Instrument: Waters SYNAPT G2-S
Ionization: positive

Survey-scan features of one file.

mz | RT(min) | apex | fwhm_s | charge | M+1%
614.483 | 9.09 | 3.4e4 | 12 | 1 | 35
397.294 | 9.09 | 2.3e4 | 17 | - | -
265.253 | 9.09 | 2.2e4 | 17 | 1 | 18
227.128 | 9.09 | 1.9e4 | 17 | - | -
441.321 | 9.09 | 1.8e4 | 13 | - | -
271.154 | 9.09 | 1.5e4 | 13 | - | -
391.224 | 9.09 | 1.4e4 | 26 | - | -
247.242 | 9.09 | 1.2e4 | 21 | - | -
435.250 | 9.09 | 8.1e3 | 13 | - | -
399.214 | 9.17 | 6.0e4 | 21 | 1 | 23
309.204 | 9.17 | 3.6e4 | 17 | - | -
321.240 | 9.17 | 3.0e4 | 24 | 1 | 20
455.348 | 9.17 | 1.7e4 | 29 | - | -
315.229 | 9.17 | 1.7e4 | 21 | 1 | 23
311.219 | 9.17 | 7.7e3 | 24 | - | -
297.240 | 9.23 | 8.7e5 | 17 | 1 | 14
341.267 | 9.23 | 3.8e5 | 17 | 1 | 16
228.233 | 9.23 | 1.5e5 | 21 | - | -
305.245 | 9.23 | 5.8e4 | 24 | 1 | 18
283.263 | 9.23 | 3.1e4 | 21 | 1 | 19
357.240 | 9.23 | 2.1e4 | 17 | - | -
307.225 | 9.23 | 1.4e4 | 21 | 1 | 18
524.370 | 9.23 | 9.6e3 | 45 | - | -
389.266 | 9.23 | 7.9e3 | 21 | - | -
261.221 | 9.23 | 7.1e3 | 21 | - | -
512.415 | 9.29 | 7.5e4 | 24 | - | -
281.051 | 9.29 | 3.7e4 | 16 | - | -
242.248 | 9.29 | 2.7e4 | 24 | - | -
283.206 | 9.29 | 2.1e4 | 16 | - | -
618.421 | 9.29 | 1.9e4 | 24 | - | -
473.345 | 9.29 | 1.8e4 | 16 | 1 | 29
385.292 | 9.29 | 1.8e4 | 25 | 1 | 22
468.389 | 9.29 | 1.5e4 | 16 | - | -
577.371 | 9.29 | 1.3e4 | 16 | - | -
207.033 | 9.29 | 1.2e4 | 16 | - | -
429.318 | 9.29 | 1.2e4 | 21 | 1 | 24
223.064 | 9.29 | 1.1e4 | 16 | - | -
423.272 | 9.29 | 1.1e4 | 16 | 1 | 28
487.360 | 9.29 | 1.1e4 | 29 | 1 | 32
482.405 | 9.29 | 9.5e3 | 29 | - | -
533.344 | 9.29 | 8.9e3 | 17 | - | -
489.318 | 9.29 | 8.4e3 | 12 | - | -
526.431 | 9.29 | 8.4e3 | 29 | 1 | 34
451.363 | 9.29 | 7.6e3 | 17 | - | -
395.241 | 9.29 | 7.4e3 | 21 | - | -
399.272 | 9.29 | 6.9e3 | 24 | - | -
453.282 | 9.29 | 6.8e3 | 21 | - | -
447.272 | 9.37 | 8.3e4 | 21 | - | -
622.471 | 9.37 | 6.1e4 | 29 | 1 | 48
580.424 | 9.37 | 4.5e4 | 21 | - | -
333.277 | 9.37 | 3.1e4 | 17 | - | -
497.395 | 9.37 | 2.1e4 | 21 | 1 | 37
413.230 | 9.37 | 1.9e4 | 21 | - | -
377.266 | 9.37 | 1.5e4 | 17 | 1 | 24
363.310 | 9.37 | 1.0e4 | 17 | - | -
407.276 | 9.37 | 8.3e3 | 29 | - | -
399.308 | 9.43 | 5.8e4 | 21 | 1 | 20
443.334 | 9.43 | 3.3e4 | 24 | 1 | 24
377.326 | 9.43 | 2.5e4 | 21 | 1 | 22
319.261 | 9.43 | 2.2e4 | 21 | 1 | 21
421.352 | 9.43 | 1.3e4 | 24 | 1 | 28
297.279 | 9.43 | 9.4e3 | 17 | - | -
333.300 | 9.43 | 8.9e3 | 41 | - | -
438.378 | 9.43 | 7.6e3 | 24 | 1 | 27
311.256 | 9.51 | 1.4e6 | 17 | 1 | 16
355.282 | 9.51 | 4.7e5 | 17 | 1 | 17
664.518 | 9.51 | 5.6e4 | 25 | 1 | 49
427.245 | 9.51 | 3.4e4 | 17 | 1 | 24
371.256 | 9.51 | 3.1e4 | 17 | 1 | 19
327.230 | 9.51 | 2.6e4 | 17 | - | -
373.234 | 9.51 | 2.5e4 | 17 | - | -
151.097 | 9.51 | 1.6e4 | 29 | - | -
351.251 | 9.51 | 1.5e4 | 17 | - | -
473.324 | 9.51 | 1.3e4 | 17 | - | -
417.261 | 9.51 | 8.4e3 | 12 | - | -
609.361 | 9.51 | 7.2e3 | 13 | - | -
337.236 | 9.57 | 1.0e6 | 12 | - | -
256.264 | 9.57 | 3.1e5 | 17 | - | -
121.102 | 9.57 | 1.2e4 | 24 | - | -
268.264 | 9.57 | 1.1e4 | 17 | - | -
391.282 | 9.57 | 8.9e3 | 25 | - | -
437.287 | 9.57 | 8.8e3 | 25 | - | -
425.286 | 9.57 | 8.8e3 | 16 | - | -
270.280 | 9.65 | 1.3e6 | 12 | - | -
282.280 | 9.65 | 2.4e5 | 12 | - | -
265.253 | 9.65 | 2.2e4 | 16 | - | -
247.242 | 9.65 | 1.3e4 | 12 | - | -
363.310 | 9.65 | 1.0e4 | 16 | - | -
381.261 | 9.65 | 9.9e3 | 16 | - | -
457.292 | 9.65 | 7.3e3 | 20 | - | -
427.304 | 9.65 | 7.3e3 | 29 | 1 | 23
335.256 | 9.65 | 6.6e3 | 24 | 1 | 25
466.374 | 9.71 | 6.7e3 | 29 | 1 | 26
325.272 | 9.77 | 6.5e5 | 12 | 1 | 16
371.102 | 9.77 | 5.8e4 | 16 | 1 | 33
355.070 | 9.77 | 5.5e4 | 16 | 1 | 30
353.267 | 9.77 | 2.0e4 | 16 | - | -
451.303 | 9.77 | 1.7e4 | 16 | 1 | 27
341.246 | 9.77 | 1.6e4 | 12 | - | -
481.313 | 9.77 | 1.5e4 | 16 | - | -
